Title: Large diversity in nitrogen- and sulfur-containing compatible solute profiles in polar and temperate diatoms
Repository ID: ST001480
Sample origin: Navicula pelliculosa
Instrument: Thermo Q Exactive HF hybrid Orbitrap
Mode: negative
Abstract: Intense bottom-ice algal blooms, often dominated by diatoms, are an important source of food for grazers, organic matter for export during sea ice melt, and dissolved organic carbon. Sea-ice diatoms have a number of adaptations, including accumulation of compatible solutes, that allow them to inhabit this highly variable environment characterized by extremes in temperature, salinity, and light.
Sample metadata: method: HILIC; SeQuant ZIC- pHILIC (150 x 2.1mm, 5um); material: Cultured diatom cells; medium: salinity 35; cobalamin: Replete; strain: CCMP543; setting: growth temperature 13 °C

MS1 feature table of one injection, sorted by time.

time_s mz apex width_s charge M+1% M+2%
980 213.088 1.8e5 8 - - -
980 161.083 1.8e5 6 - - -
980 225.089 1.6e5 7 - - -
980 108.056 1.6e5 19 - - -
980 184.062 1.5e5 11 - - -
980 188.057 1.4e5 12 - - -
980 174.078 1.0e5 7 - - -
981 90.009 5.8e5 11 - - -
981 64.000 1.7e5 58 - - -
981 138.019 9.9e4 17 - - -
982 123.901 1.6e5 12 - - -
982 61.010 1.3e5 7 - - -
983 60.979 3.1e5 23 - - -
983 80.011 1.4e5 16 - - -
983 132.019 9.6e4 9 - - -
984 91.021 1.7e5 45 - - -
984 157.012 1.1e5 9 - - -
986 149.008 1.2e5 12 - - -
986 110.024 1.0e5 14 - - -
988 72.008 1.4e5 24 - - -
989 60.957 3.0e5 8 - - -
991 115.003 9.1e4 15 - - -
992 178.062 1.7e5 8 - - -
992 206.163 1.6e5 9 - - -
992 164.046 1.5e5 5 - - -
992 210.078 1.5e5 8 - - -
993 60.967 2.0e5 33 - - -
993 96.969 1.4e5 29 - - -
993 148.952 1.1e5 11 - - -
994 69.008 1.5e5 7 - - -
994 164.939 1.4e5 10 - - -
995 60.974 1.9e5 25 - - -
995 87.019 1.6e5 6 - - -
995 84.008 1.1e5 5 - - -
995 255.901 1.0e5 9 - - -
997 227.501 2.3e5 39 - - -
998 157.051 6.5e5 10 - - -
998 171.067 6.5e5 4 - - -
998 187.062 3.6e5 9 - - -
998 61.017 3.2e5 39 - - -
998 172.062 2.5e5 15 - - -
998 216.089 1.8e5 11 - - -
998 259.023 1.1e5 7 - - -
999 109.941 1.4e5 13 - - -
999 149.008 1.2e5 18 - - -
999 141.001 9.0e4 9 - - -
1000 322.863 1.4e5 8 - - -
1001 61.004 2.3e5 20 - - -
1001 190.918 1.6e5 31 - - -
1002 189.078 4.4e5 13 - - -
1002 173.046 3.3e5 12 - - -
1002 174.067 2.3e5 8 - - -
1002 228.089 1.8e5 12 - - -
1002 160.062 1.7e5 8 - - -
1002 135.055 1.6e5 15 - - -
1002 184.062 1.6e5 15 - - -
1002 139.050 1.5e5 15 - - -
1002 156.056 1.3e5 9 - - -
1002 301.805 9.4e4 5 - - -
1003 60.869 7.3e5 12 - - -
1003 262.908 3.8e5 9 - - -
1003 112.998 1.5e5 17 - - -
1004 110.035 4.6e5 7 - - -
1004 214.081 2.4e5 9 - - -
1004 71.013 1.3e5 13 - - -
1004 86.024 4.5e5 6 - - -
1004 114.019 2.8e5 6 - - -
1004 80.011 1.6e5 18 - - -
1004 127.050 1.5e5 6 - - -
1005 60.763 1.3e5 5 - - -
1007 61.027 2.8e5 18 - - -
1007 61.010 1.9e5 18 - - -
1007 166.957 1.2e5 17 - - -
1008 85.028 8.9e4 11 - - -
1009 61.115 5.0e5 5 - - -
1009 188.939 2.3e5 11 - - -
1009 259.023 1.0e5 9 - - -
1010 95.024 5.9e5 12 - - -
1010 124.051 4.7e5 25 - - -
1010 228.932 2.1e5 39 - - -
1010 143.107 1.7e5 28 - - -
1010 129.091 1.3e5 21 - - -
1010 117.018 1.1e5 6 - - -
1011 72.008 1.3e5 18 - - -
1012 60.979 2.5e5 24 - - -
1012 123.901 1.7e5 10 - - -
1012 394.851 8.6e4 8 - - -
1013 88.003 1.8e5 7 - - -
1014 120.019 1.5e5 8 - - -
1014 109.941 1.4e5 24 - - -
1014 249.970 1.1e5 8 - - -
1015 322.863 9.3e4 12 - - -
1016 148.952 1.1e5 9 - - -
1017 237.124 1.6e5 17 - - -
1017 193.073 1.5e5 10 - - -
1017 205.073 1.3e5 8 - - -
1018 227.504 2.2e5 33 - - -
1018 112.039 1.3e5 29 - - -
1018 196.935 1.1e5 9 - - -
1019 61.027 3.1e5 14 - - -
1020 76.003 1.7e5 13 - - -
1020 158.046 1.4e5 15 - - -
1020 104.024 1.3e5 9 - - -
1021 210.059 1.7e5 17 - - -
1021 112.985 1.4e5 54 - - -
1022 60.957 2.7e5 18 - - -
1023 93.008 4.1e5 24 - - -
1023 116.024 3.1e5 19 - - -
1023 173.046 2.3e5 16 - - -
1023 89.023 1.4e5 25 - - -
1023 110.024 1.4e5 10 - - -
1023 101.060 1.2e5 38 - - -
1024 149.008 1.0e5 9 - - -
1025 135.055 1.8e5 14 - - -
1026 60.869 5.7e5 7 - - -
1026 80.011 1.5e5 19 - - -
1027 210.078 9.2e4 7 - - -
1028 173.083 2.6e5 10 - - -
1028 191.093 1.5e5 10 - - -
1028 112.039 1.3e5 8 - - -
1028 161.082 1.3e5 20 - - -
1029 60.957 3.4e5 10 - - -
1029 61.027 3.1e5 12 - - -
1030 82.040 6.6e5 11 - - -
1030 95.024 6.4e5 6 - - -
1030 110.035 6.1e5 10 - - -
1030 108.019 5.6e5 7 - - -
1030 111.055 5.1e5 12 - - -
1030 160.051 4.1e5 14 - - -
1030 121.040 4.0e5 25 - - -
1030 99.019 3.9e5 6 - - -
1030 137.035 3.8e5 9 - - -
1030 149.046 3.7e5 8 - - -
1030 202.073 3.7e5 13 - - -
1030 187.062 3.3e5 29 - - -
1030 172.062 3.1e5 13 - - -
1030 146.035 3.1e5 11 - - -
1030 111.019 2.7e5 37 - - -
1030 133.040 2.6e5 28 - - -
1030 184.062 2.6e5 17 - - -
1030 96.056 2.4e5 24 - - -
1030 134.071 2.4e5 29 - - -
1030 108.056 2.3e5 19 - - -
1030 166.062 2.2e5 50 - - -
1030 178.062 2.0e5 13 - - -
1030 216.089 1.9e5 24 - - -
1030 123.019 1.8e5 14 - - -
1030 150.030 1.7e5 11 - - -
1030 94.029 1.7e5 47 - - -
1030 174.067 1.7e5 12 - - -
1030 84.008 1.5e5 43 - - -
1030 142.040 1.5e5 10 - - -
1030 171.012 1.4e5 12 - - -
1030 225.089 1.2e5 12 - - -
1030 141.001 1.1e5 13 - - -
1030 196.935 1.0e5 5 - - -
1031 148.952 9.8e4 10 - - -
1032 105.935 1.0e5 10 - - -
1033 135.944 7.2e5 117 - - -
1033 61.007 1.9e5 10 - - -
1034 60.967 1.7e5 13 - - -
1035 122.035 6.6e5 7 - - -
1035 222.915 5.5e5 126 - - -
1035 61.027 3.0e5 21 - - -
1035 214.082 2.1e5 13 - - -
1035 185.083 1.9e5 13 - - -
1035 100.039 1.5e5 36 - - -
1035 109.941 1.3e5 13 - - -
1036 190.073 1.4e5 11 - - -
1037 137.940 3.0e5 35 - - -
1037 129.091 9.7e4 10 - - -
1038 60.956 3.3e5 5 - - -
1040 328.880 1.8e5 53 - - -
1040 324.855 8.9e4 10 - - -
1041 128.034 1.6e5 46 - - -
1041 138.019 1.2e5 27 - - -
1042 88.003 1.6e5 12 - - -
1042 60.869 6.0e5 6 - - -
1042 73.028 1.4e5 5 - - -
1043 61.005 3.2e5 7 - - -
1045 143.107 1.8e5 29 - - -
1045 111.019 1.8e5 8 - - -
1046 112.984 1.6e5 6 - - -
1046 148.952 1.3e5 9 - - -
1047 133.040 1.8e5 8 - - -
1047 187.062 1.7e5 9 - - -
1047 164.939 1.5e5 17 - - -
1047 108.039 1.2e5 5 - - -
1048 249.970 1.4e5 12 - - -
1049 61.008 1.5e5 11 - - -
1049 89.023 1.3e5 16 - - -
1049 194.905 1.3e5 14 - - -
1050 60.966 2.5e5 7 - - -
1051 61.017 3.4e5 16 - - -
1051 173.046 2.0e5 22 - - -
1051 87.044 1.3e5 15 - - -
1052 72.008 1.5e5 17 - - -
1052 190.918 1.5e5 22 - - -
1053 60.980 3.3e5 18 - - -
1053 61.027 3.2e5 9 - - -
1054 108.019 4.4e5 7 - - -
1054 60.979 2.8e5 18 - - -
1054 88.003 1.4e5 8 - - -
1054 149.008 1.2e5 18 - - -
1054 166.957 1.2e5 12 - - -
1055 122.035 7.0e5 10 - - -
1055 107.024 5.4e5 10 - - -
1055 95.024 5.0e5 10 - - -
1055 110.035 4.9e5 9 - - -
1055 107.043 4.3e5 11 - - -
1055 125.035 4.1e5 9 - - -
1055 137.035 2.5e5 21 - - -
1055 60.958 2.2e5 10 - - -
1055 100.039 1.9e5 10 - - -
1055 112.985 1.2e5 22 - - -
1055 119.060 9.9e4 10 - - -
1057 172.062 2.5e5 14 - - -
1057 227.502 2.3e5 30 - - -
1057 216.089 1.5e5 20 - - -
1057 101.060 1.3e5 16 - - -
1058 130.040 7.2e5 8 - - -
1058 60.869 6.8e5 5 - - -
1058 118.040 5.5e5 10 - - -
1058 159.067 4.3e5 10 - - -
1058 90.009 3.3e5 19 - - -
1058 116.024 3.0e5 7 - - -
1058 89.013 2.2e5 7 - - -
1058 133.040 2.2e5 8 - - -
1058 64.000 2.1e5 15 - - -
1058 296.883 1.3e5 30 - - -
1058 151.050 1.2e5 11 - - -
1059 61.998 2.2e5 13 - - -
1060 252.892 1.8e5 5 - - -
1060 152.046 1.7e5 19 - - -
1061 131.035 6.8e5 10 - - -
1061 121.051 6.6e5 8 - - -
1061 134.035 6.6e5 10 - - -
1061 175.062 4.7e5 9 - - -
1061 66.009 3.5e5 5 - - -
1061 173.083 2.4e5 13 - - -
1061 119.024 2.4e5 10 - - -
1061 187.062 2.2e5 9 - - -
1061 146.035 1.5e5 18 - - -
1061 110.024 1.5e5 10 - - -
1061 205.073 1.4e5 7 - - -
1061 61.002 6.8e5 8 - - -
1061 210.078 1.7e5 8 - - -
1063 60.979 2.3e5 12 - - -
1063 224.906 1.7e5 33 - - -
1063 117.019 1.3e5 18 - - -
1064 138.019 7.2e4 5 - - -
1065 122.967 2.7e5 120 - - -
1067 60.957 3.2e5 31 - - -
1067 164.939 2.0e5 18 - - -
1068 101.060 1.5e5 8 - - -
1069 60.967 2.0e5 9 - - -
1070 60.869 6.4e5 12 - - -
1071 60.967 2.5e5 30 - - -
1071 190.073 2.1e5 21 - - -
1071 150.030 1.9e5 4 - - -
1072 122.035 6.6e5 5 - - -
1072 95.024 5.9e5 5 - - -
1072 82.040 5.8e5 5 - - -
1072 134.035 5.8e5 6 - - -
1072 108.019 3.7e5 4 - - -
1072 121.040 2.9e5 10 - - -
1072 166.061 1.8e5 24 - - -
1072 96.056 1.5e5 12 - - -
1072 115.003 9.0e4 11 - - -
1073 196.935 1.2e5 9 - - -
1075 60.957 3.5e5 42 - - -
1075 61.004 2.7e5 21 - - -
1075 60.974 1.9e5 13 - - -
1075 166.054 1.3e5 13 - - -
1076 171.012 1.2e5 22 - - -
1077 60.869 5.5e5 8 - - -
1077 191.019 9.3e4 10 - - -
1078 213.073 1.8e5 10 - - -
1078 198.954 9.1e4 9 - - -
1079 60.978 2.3e5 26 - - -
1080 138.019 1.3e5 21 - - -
1081 61.027 3.3e5 39 - - -
1081 296.883 1.5e5 5 - - -
1081 101.060 1.1e5 7 - - -
1082 116.024 1.7e5 19 - - -
1082 95.979 1.5e5 22 - - -
1083 60.869 6.0e5 7 - - -
1083 93.008 4.4e5 9 - - -
1083 134.071 1.7e5 37 - - -
1083 173.083 1.7e5 10 - - -
1083 164.046 1.7e5 17 - - -
1083 127.050 1.6e5 10 - - -
1083 72.008 1.5e5 28 - - -
1083 123.901 1.4e5 14 - - -
1084 166.054 1.7e5 22 - - -
1084 89.023 1.4e5 15 - - -
1084 225.089 1.4e5 9 - - -
1085 172.957 1.7e5 21 - - -
1085 112.984 1.4e5 11 - - -
1085 129.091 8.8e4 11 - - -
1086 67.029 2.1e5 8 - - -
1086 100.039 1.6e5 38 - - -
1087 73.028 1.5e5 15 - - -
1088 249.970 1.2e5 10 - - -
1089 60.869 5.7e5 10 - - -
1090 196.935 1.8e5 15 - - -
1090 60.967 1.8e5 12 - - -
1092 198.954 1.3e5 10 - - -
1093 116.933 1.3e5 5 - - -
1094 256.891 2.5e5 111 - - -
1094 112.039 1.3e5 29 - - -
1094 141.001 1.0e5 11 - - -
1095 133.051 7.3e5 4 - - -
1095 175.062 6.4e5 7 - - -
1095 98.024 6.4e5 65 - - -
1095 123.055 5.7e5 5 - - -
1095 121.040 5.4e5 4 - - -
1095 147.067 4.9e5 5 - - -
1095 162.066 4.9e5 4 - - -
1095 189.078 4.8e5 6 - - -
1095 186.078 4.7e5 4 - - -
1095 172.062 4.2e5 6 - - -
1095 144.056 4.2e5 7 - - -
1095 146.035 3.9e5 6 - - -
1095 177.078 3.8e5 5 - - -
1095 146.072 3.8e5 6 - - -
1095 133.040 3.7e5 5 - - -
1095 161.046 3.7e5 4 - - -
1095 99.019 3.7e5 5 - - -
1095 160.051 3.4e5 10 - - -
1095 173.046 3.4e5 25 - - -
1095 198.078 3.2e5 4 - - -
1095 137.035 3.2e5 4 - - -
1095 135.055 2.9e5 8 - - -
1095 173.083 2.5e5 7 - - -
1095 201.078 2.3e5 9 - - -
1095 216.089 2.3e5 19 - - -
1095 196.062 2.3e5 8 - - -
1095 188.057 2.3e5 13 - - -
1095 96.056 2.2e5 10 - - -
1095 184.062 2.1e5 18 - - -
1095 165.078 2.1e5 10 - - -
1095 110.043 2.0e5 17 - - -
1095 191.057 1.2e5 8 - - -
1095 161.082 1.2e5 14 - - -
1095 110.024 1.1e5 33 - - -
1096 61.005 3.2e5 17 - - -
1096 164.939 1.9e5 30 - - -
1096 296.883 1.5e5 13 - - -
1096 112.984 1.3e5 8 - - -
1097 188.939 1.7e5 16 - - -
1097 101.060 1.3e5 15 - - -
1097 115.003 1.1e5 13 - - -
1097 322.862 9.9e4 8 - - -
1099 60.869 5.6e5 11 - - -
1099 227.501 2.2e5 33 - - -
1099 190.918 1.6e5 42 - - -
1099 337.907 1.3e5 8 - - -
1100 115.039 2.0e5 20 - - -
1100 107.037 1.6e5 8 - - -
1100 206.163 1.0e5 9 - - -
1101 87.044 1.3e5 48 - - -
1101 204.089 1.0e5 11 - - -
1102 150.066 6.2e5 11 - - -
1102 107.024 5.3e5 4 - - -
1102 82.040 5.2e5 7 - - -
1102 110.035 5.1e5 7 - - -
1102 95.024 5.0e5 5 - - -
1102 111.055 3.8e5 5 - - -
1102 149.046 3.7e5 4 - - -
1102 111.019 3.2e5 4 - - -
1102 164.046 2.9e5 17 - - -
1102 140.046 2.5e5 24 - - -
1102 67.029 2.4e5 17 - - -
1102 94.029 2.1e5 21 - - -
1102 94.004 2.0e5 10 - - -
1102 164.082 2.0e5 16 - - -
1102 84.008 1.9e5 42 - - -
1102 193.073 1.4e5 14 - - -
1102 188.057 1.1e5 6 - - -
1103 66.009 7.1e5 11 - - -
1103 65.997 5.9e5 14 - - -
1103 108.019 5.4e5 4 - - -
1103 125.035 4.6e5 7 - - -
1103 97.040 4.2e5 10 - - -
1103 152.046 3.0e5 16 - - -
1103 137.035 2.9e5 15 - - -
1103 98.035 1.7e5 10 - - -
1104 80.011 1.3e5 21 - - -
1105 112.039 1.3e5 14 - - -
1106 61.017 2.2e5 8 - - -
1106 61.010 1.3e5 11 - - -
1107 214.080 2.1e5 54 - - -
1107 127.050 1.8e5 15 - - -
1107 128.034 1.7e5 72 - - -
1107 72.008 1.6e5 19 - - -
1107 205.073 1.2e5 14 - - -
1107 141.001 1.1e5 8 - - -
1107 108.039 1.0e5 11 - - -
1108 84.019 1.4e5 9 - - -
